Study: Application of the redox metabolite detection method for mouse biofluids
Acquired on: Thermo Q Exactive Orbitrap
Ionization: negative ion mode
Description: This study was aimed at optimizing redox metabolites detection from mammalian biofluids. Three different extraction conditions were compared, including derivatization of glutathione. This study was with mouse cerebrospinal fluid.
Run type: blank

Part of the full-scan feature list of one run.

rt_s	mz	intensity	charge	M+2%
205	188.101	6.7e5	-	-
205	194.914	5.3e5	-	-
205	199.179	5.2e5	-	-
208	94.981	1.8e6	1	-
208	143.109	1.3e6	-	-
208	157.126	1.2e6	-	-
208	116.929	1.1e6	-	-
208	91.023	1.0e6	-	-
208	135.946	7.3e5	-	-
208	133.946	6.9e5	-	-
208	171.140	6.0e5	-	-
210	169.100	1.3e6	1	-
210	170.998	8.0e5	-	-
210	188.096	6.6e5	-	-
210	121.030	5.8e5	-	-
210	165.021	5.8e5	1	-
211	166.057	7.6e6	1	5
211	135.973	8.0e5	1	-
211	194.908	5.5e5	-	-
213	116.930	1.2e6	-	-
213	102.057	8.0e5	-	-
213	281.252	6.6e5	-	-
216	143.110	1.4e6	-	-
216	91.023	1.0e6	-	-
216	171.142	5.6e5	-	-
216	199.174	5.5e5	1	-
217	169.101	1.3e6	-	-
217	166.052	7.9e5	-	-
217	171.000	7.4e5	-	-
217	133.947	7.3e5	-	-
217	115.079	5.2e5	-	-
223	166.058	7.4e6	-	-
223	94.983	2.1e6	-	-
223	169.102	1.2e6	-	-
223	102.058	8.0e5	-	-
223	135.948	7.4e5	-	-
225	116.931	1.2e6	-	-
225	171.001	8.0e5	-	-
225	135.974	7.7e5	-	-
225	188.097	5.5e5	-	-
